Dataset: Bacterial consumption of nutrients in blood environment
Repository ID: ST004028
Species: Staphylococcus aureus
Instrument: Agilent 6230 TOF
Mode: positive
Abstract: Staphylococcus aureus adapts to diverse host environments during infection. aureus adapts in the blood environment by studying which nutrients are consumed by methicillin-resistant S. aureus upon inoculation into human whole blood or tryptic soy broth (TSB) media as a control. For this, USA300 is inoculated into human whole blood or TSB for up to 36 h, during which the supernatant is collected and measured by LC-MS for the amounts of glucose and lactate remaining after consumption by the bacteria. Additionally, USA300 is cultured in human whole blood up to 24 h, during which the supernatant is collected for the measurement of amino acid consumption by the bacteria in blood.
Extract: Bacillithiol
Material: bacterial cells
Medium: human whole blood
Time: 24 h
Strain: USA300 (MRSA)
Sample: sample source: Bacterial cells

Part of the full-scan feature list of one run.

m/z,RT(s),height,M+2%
138.039,678,4.1e5,-
121.021,678,2.8e5,-
149.135,678,2.0e5,-
155.055,678,1.3e5,-
106.955,678,9.1e4,-
132.145,678,7.6e4,-
147.984,678,6.5e4,-
83.065,678,5.8e4,-
74.098,679,6.2e6,-
132.141,679,7.7e4,-
230.196,680,1.1e6,-
115.128,680,1.3e5,-
94.067,682,1.5e5,-
94.070,683,1.5e5,-
296.072,684,4.0e5,9
280.100,684,1.5e5,-
258.116,684,7.9e4,-
131.118,687,1.0e5,-
146.075,688,2.4e5,-
131.167,688,1.8e5,-
131.122,688,1.0e5,-
77.083,688,6.1e4,-
247.174,688,5.8e4,-
141.116,689,1.8e5,-
247.170,689,6.1e4,-
188.121,692,1.2e5,-
230.192,693,1.7e6,1
132.005,693,9.9e4,-
173.033,693,5.6e4,-
130.163,694,1.7e6,-
190.050,694,6.2e4,-
90.978,700,1.4e5,-
156.080,703,1.1e6,-
178.063,703,9.0e4,-
194.122,703,5.6e4,-
101.074,707,3.4e5,-
229.159,709,1.9e5,-
133.100,711,1.5e6,-
94.066,711,2.5e5,-
116.073,711,1.8e5,-
70.066,711,8.7e4,-
175.123,714,2.7e5,-
149.131,715,2.5e5,-
191.080,717,8.0e4,-
191.082,718,7.7e4,-
147.115,719,7.5e6,-
84.082,719,5.1e5,-
130.088,719,4.3e5,-
185.072,719,1.1e5,-
527.257,719,9.9e4,-
359.171,719,7.4e4,-
169.096,719,7.0e4,-
129.104,719,6.7e4,-
189.139,721,3.4e5,6
170.096,722,1.4e5,-
174.127,722,1.1e5,-
200.180,723,1.9e5,-
121.121,723,5.9e4,-
188.143,724,9.1e4,-
188.176,724,8.1e4,-
121.118,724,6.7e4,-
383.154,724,6.1e4,-
161.132,725,6.8e4,-
203.155,726,3.7e5,-
102.127,727,1.9e5,-
160.087,727,5.9e4,-
173.080,728,6.4e4,-
111.062,730,1.0e6,-
102.555,730,7.6e5,-
90.549,730,5.7e5,-
111.563,730,2.7e5,-
94.047,730,2.6e5,-
103.056,730,2.0e5,-
112.062,730,1.8e5,-
120.070,730,1.7e5,-
91.049,730,1.6e5,-
75.531,730,1.6e5,-
110.022,730,1.6e5,-
73.534,730,1.5e5,-
84.038,730,1.4e5,-
103.554,730,1.2e5,-
82.542,730,1.1e5,-
99.555,730,1.1e5,-
91.547,730,1.1e5,-
231.112,730,1.1e5,-
120.569,730,1.0e5,-
89.509,730,8.4e4,-
67.023,730,8.0e4,-
83.523,730,7.5e4,-
94.547,730,6.6e4,-
185.069,731,4.3e5,-
226.095,731,2.0e5,-
168.054,731,1.7e5,-
127.029,731,1.7e5,-
186.069,731,1.2e5,-
120.571,731,1.0e5,-
214.096,731,8.7e4,-
187.075,731,8.4e4,-
94.549,731,6.2e4,-
245.120,732,1.0e5,-
119.570,734,6.3e5,-
231.107,738,8.8e4,-
176.043,738,6.1e4,-
243.107,739,2.1e5,-
315.030,739,9.2e4,-
184.551,739,7.8e4,-
227.092,739,6.1e4,-
135.016,739,5.6e4,-
192.541,742,1.0e5,-
122.549,742,9.0e4,-
61.013,742,8.2e4,-
259.090,743,1.1e6,-
244.096,743,1.4e5,-
208.045,743,1.0e5,-
125.988,743,9.6e4,-
313.992,743,6.8e4,-
275.086,743,5.9e4,-
201.048,744,1.1e6,-
242.075,744,9.8e5,-
143.004,744,8.1e5,3
225.060,744,4.5e5,-
184.032,744,4.4e5,-
84.961,744,2.3e5,-
261.106,744,1.5e5,-
230.075,744,1.4e5,-
213.058,744,9.0e4,-
71.953,744,8.0e4,-
172.029,744,6.5e4,-
272.966,744,6.2e4,-
247.091,745,1.2e5,-
331.008,745,1.2e5,-
167.016,745,8.6e4,-
61.008,751,7.1e4,-
123.595,771,1.3e5,-
246.185,771,8.9e4,-
188.179,772,7.5e5,-
103.123,772,1.9e5,-
294.010,772,6.2e4,-
309.029,775,9.5e4,-
252.983,775,6.4e4,-
311.025,776,1.1e5,-
208.059,776,7.1e4,-
292.013,776,6.4e4,-
250.987,776,6.3e4,-
189.163,780,5.4e5,-
167.069,780,5.8e4,-
117.135,781,1.2e6,-
207.067,781,5.2e5,-
72.081,781,1.8e5,-
149.021,781,1.7e5,-
179.070,782,4.3e5,-
195.066,784,1.6e5,-
199.031,784,7.2e4,-
141.109,784,5.8e4,-
298.192,785,6.8e4,-
241.111,785,5.6e4,-
484.277,786,1.0e5,9
242.647,786,9.4e4,-
146.166,789,1.9e5,-
160.182,792,1.8e5,-
438.592,792,1.1e5,-
414.914,792,9.6e4,-
391.235,792,7.0e4,-
357.255,793,2.4e6,3
179.131,793,8.7e5,-
287.249,793,4.2e5,2
75.078,793,8.6e4,-
133.133,800,4.7e5,-
369.254,803,5.2e5,4
185.131,803,1.8e5,-
765.081,810,8.1e4,-
574.317,811,1.9e5,-
574.066,811,1.5e5,-
583.804,811,5.8e4,-
122.548,945,7.9e4,-
127.033,945,5.6e4,-
106.087,967,8.9e4,-
197.112,975,9.1e4,-
146.112,986,1.2e5,-
122.548,988,7.5e4,-
227.097,1023,6.1e4,-
122.548,1043,9.0e4,-
146.112,1055,1.1e5,-
269.116,1084,5.7e4,-
106.088,1090,8.9e4,-
146.112,1124,1.3e5,-
106.086,1157,9.2e4,-
106.087,1194,9.0e4,-
146.112,1224,1.3e5,-
269.112,1261,6.8e4,-
106.087,1268,9.1e4,-
146.112,1305,1.4e5,-
106.087,1325,9.5e4,-
146.112,1348,1.4e5,-
269.116,1351,6.7e4,-
146.112,1369,1.4e5,-
106.087,1385,9.3e4,-
146.111,1406,1.4e5,-
269.115,1410,6.8e4,-
